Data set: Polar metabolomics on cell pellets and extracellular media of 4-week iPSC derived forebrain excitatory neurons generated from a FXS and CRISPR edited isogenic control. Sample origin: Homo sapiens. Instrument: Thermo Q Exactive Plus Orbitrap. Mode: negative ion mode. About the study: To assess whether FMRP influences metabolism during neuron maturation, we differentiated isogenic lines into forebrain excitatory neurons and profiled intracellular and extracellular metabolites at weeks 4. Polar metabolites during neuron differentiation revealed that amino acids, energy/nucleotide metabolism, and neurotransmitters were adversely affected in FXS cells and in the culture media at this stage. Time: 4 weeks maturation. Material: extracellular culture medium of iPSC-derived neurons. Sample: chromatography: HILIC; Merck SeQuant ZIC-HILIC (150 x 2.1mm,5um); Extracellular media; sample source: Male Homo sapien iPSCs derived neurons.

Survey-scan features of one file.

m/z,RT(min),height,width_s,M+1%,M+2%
155.035,6.06,1.9e5,16,-,-
211.073,6.06,1.8e5,14,-,-
159.030,6.06,1.7e5,16,-,-
205.073,6.06,1.7e5,29,-,-
188.093,6.06,1.7e5,27,-,-
140.045,6.06,1.6e5,33,-,-
176.082,6.06,1.6e5,42,-,-
132.019,6.06,1.6e5,17,-,-
104.024,6.06,1.5e5,16,-,-
98.035,6.06,1.4e5,27,-,-
177.041,6.06,1.4e5,16,-,-
92.032,6.06,1.3e5,40,-,-
176.057,6.06,1.2e5,37,-,-
115.029,6.06,1.2e5,27,-,-
79.029,6.06,1.2e5,17,-,-
252.085,6.06,1.2e5,26,-,-
162.030,6.06,1.2e5,16,-,-
115.014,6.06,1.1e5,16,-,-
182.056,6.06,1.1e5,16,-,-
84.027,6.06,1.0e5,9,-,-
144.019,6.06,1.0e5,9,-,-
125.071,6.06,9.8e4,17,-,-
201.089,6.06,9.6e4,29,-,-
123.030,6.06,9.2e4,13,-,-
126.030,6.06,9.1e4,20,-,-
96.044,6.06,9.0e4,43,-,-
198.078,6.09,6.2e5,42,-,-
146.071,6.09,6.0e5,42,-,-
177.077,6.09,4.7e5,50,-,-
134.071,6.09,3.2e5,17,-,-
108.038,6.09,2.7e5,27,-,-
133.059,6.09,2.4e5,42,-,-
150.030,6.09,2.3e5,17,-,-
135.067,6.09,1.6e5,17,-,-
149.035,6.09,1.2e5,27,-,-
153.030,6.09,1.2e5,43,-,-
117.045,6.09,1.2e5,29,-,-
167.057,6.09,1.1e5,40,-,-
215.009,6.09,8.8e4,40,-,-
141.030,6.09,8.8e4,16,-,-
75.007,6.11,4.9e5,44,-,-
130.082,6.11,1.5e5,9,-,-
80.010,6.11,1.0e5,26,-,-
158.054,6.11,9.6e4,27,-,-
293.115,6.11,9.0e4,14,-,-
115.058,6.14,8.4e4,41,-,-
243.062,6.16,2.9e5,13,10,-
263.077,6.16,2.5e5,14,-,-
215.067,6.16,2.4e5,17,-,-
154.086,6.16,1.5e5,49,-,-
116.927,6.18,1.2e5,80,-,-
228.932,6.18,9.6e4,14,-,-
389.125,6.19,1.1e5,12,10,-
162.959,6.21,1.9e5,26,-,-
100.984,6.21,1.6e5,53,-,-
171.040,6.21,1.2e5,17,-,-
170.046,6.21,1.2e5,11,-,-
150.041,6.21,1.1e5,13,-,-
122.966,6.21,9.5e4,17,-,-
191.019,6.23,8.5e4,17,-,-
94.003,6.26,1.7e5,9,-,-
76.003,6.26,1.4e5,7,-,-
104.024,6.26,1.3e5,7,-,-
79.029,6.26,9.5e4,7,-,-
108.019,6.28,5.0e5,13,-,-
217.072,6.28,3.0e5,17,-,-
162.078,6.28,1.6e5,40,-,-
219.088,6.28,1.1e5,29,-,-
129.018,6.28,1.0e5,19,-,-
144.019,6.28,9.7e4,13,-,-
123.030,6.28,9.3e4,10,-,-
74.992,6.28,8.7e4,22,-,-
160.070,6.28,8.4e4,11,-,-
188.057,6.30,2.2e5,30,-,-
149.054,6.30,1.0e5,11,-,-
194.939,6.30,9.5e4,20,-,-
121.059,6.30,8.6e4,13,-,-
119.060,6.33,2.6e5,42,-,-
173.957,6.33,2.6e5,47,-,-
73.028,6.33,2.0e5,101,-,-
290.037,6.33,1.8e5,13,-,-
133.065,6.33,1.3e5,101,-,-
206.046,6.33,9.1e4,23,-,-
155.946,6.33,8.9e4,29,-,-
116.082,6.33,8.5e4,6,-,-
154.946,6.35,6.7e5,27,-,-
255.133,6.35,3.1e5,11,7,-
116.059,6.35,3.0e5,13,-,-
199.062,6.35,2.1e5,27,-,-
156.063,6.35,1.9e5,11,-,-
117.019,6.35,1.6e5,7,-,-
116.057,6.35,1.6e5,7,-,-
199.073,6.35,1.5e5,13,-,-
143.036,6.35,1.5e5,11,-,-
215.093,6.35,1.4e5,27,-,-
218.104,6.35,1.4e5,13,-,-
269.116,6.35,1.3e5,3,-,-
197.083,6.35,1.2e5,13,-,-
262.029,6.35,1.2e5,10,-,-
212.057,6.35,1.1e5,14,-,-
185.154,6.35,1.0e5,47,-,-
100.003,6.35,9.1e4,36,-,-
249.090,6.35,8.6e4,4,-,-
131.060,6.35,8.5e4,6,-,-
116.066,6.37,7.8e5,7,-,-
116.031,6.37,2.7e5,7,-,-
116.077,6.37,2.1e5,16,-,-
174.954,6.37,1.9e5,44,-,-
403.103,6.37,1.2e5,12,-,-
174.061,6.37,1.2e5,11,-,-
235.954,6.37,8.8e4,9,-,-
286.912,6.40,1.0e5,14,-,-
208.934,6.42,2.8e5,30,-,-
187.097,6.42,1.8e5,31,-,-
210.931,6.42,1.2e5,26,-,-
194.905,6.42,9.8e4,37,-,-
234.041,6.42,9.6e4,10,-,-
213.089,6.45,3.7e5,11,-,-
156.056,6.45,2.8e5,6,-,-
121.087,6.45,2.6e5,17,-,-
239.105,6.45,2.1e5,3,-,-
226.073,6.45,2.0e5,3,-,-
255.100,6.45,1.8e5,4,-,-
107.037,6.45,1.7e5,7,-,-
180.077,6.45,1.6e5,36,-,-
143.035,6.45,1.5e5,14,-,-
251.105,6.45,1.4e5,4,-,-
226.109,6.45,1.4e5,4,-,-
213.078,6.45,1.3e5,11,-,-
222.078,6.45,1.0e5,4,-,-
96.968,6.45,1.0e5,57,-,-
258.100,6.45,9.8e4,4,-,-
116.079,6.47,3.8e5,14,-,-
116.030,6.47,3.2e5,9,-,-
80.010,6.47,1.1e5,11,-,-
253.117,6.47,9.0e4,4,-,-
213.186,6.47,8.4e4,32,-,-
282.085,6.49,9.3e4,13,-,-
187.062,6.52,5.9e5,14,-,-
210.078,6.52,4.0e5,13,-,-
328.102,6.52,3.7e5,18,17,-
201.078,6.52,3.7e5,13,-,-
225.089,6.52,3.2e5,11,-,-
228.089,6.52,3.0e5,7,5,-
220.083,6.52,2.4e5,22,-,-
243.100,6.52,2.0e5,11,6,-
239.105,6.52,1.9e5,10,-,-
172.051,6.52,1.4e5,7,-,-
218.068,6.52,1.3e5,13,-,-
223.074,6.52,1.3e5,9,-,-
267.100,6.52,1.2e5,11,-,-
230.068,6.52,1.2e5,9,-,-
236.093,6.52,1.1e5,9,-,-
246.100,6.52,1.1e5,16,-,-
264.101,6.52,1.0e5,11,-,-
215.104,6.52,9.9e4,11,-,-
234.100,6.52,9.7e4,4,-,-
215.057,6.52,9.4e4,33,-,-
238.085,6.52,9.1e4,4,-,-
244.084,6.52,9.1e4,16,-,-
278.116,6.52,8.6e4,11,-,-
184.062,6.54,3.4e5,13,-,-
212.094,6.54,3.1e5,13,-,-
89.013,6.54,2.6e5,9,-,-
164.082,6.54,2.1e5,9,-,-
138.030,6.54,2.0e5,7,-,-
176.046,6.54,1.4e5,11,-,-
219.098,6.54,1.4e5,17,-,-
79.029,6.54,1.1e5,7,-,-
260.013,6.54,1.1e5,10,-,-
219.088,6.54,1.0e5,7,-,-
125.071,6.54,9.9e4,9,-,-
192.088,6.54,9.0e4,13,-,-
362.086,6.56,3.8e5,17,19,-
150.030,6.56,2.6e5,11,-,-
114.019,6.56,2.5e5,6,-,-
251.101,6.56,2.3e5,7,-,-
288.022,6.56,2.2e5,11,-,-
103.998,6.56,1.4e5,40,-,-
134.972,6.56,1.3e5,20,-,-
410.094,6.56,1.1e5,11,-,-
257.116,6.56,1.0e5,10,-,-
244.119,6.57,1.8e5,15,-,-
116.061,6.59,4.5e5,11,-,-
154.048,6.59,1.8e5,7,-,-
175.024,6.59,1.6e5,14,-,-
140.985,6.59,1.6e5,31,-,-
152.001,6.59,1.5e5,30,-,-
114.042,6.59,1.3e5,6,-,-
136.990,6.59,1.2e5,47,-,-
202.108,6.59,1.2e5,16,-,-
238.109,6.59,8.5e4,10,-,-
214.109,6.59,8.5e4,18,-,-
311.169,6.61,4.8e5,75,25,-
75.007,6.61,4.6e5,11,-,-
95.979,6.61,4.4e5,107,-,-
114.094,6.61,3.9e5,7,-,-
96.976,6.61,3.5e5,63,-,-
106.980,6.61,3.3e5,68,-,-
128.009,6.61,3.0e5,10,-,-
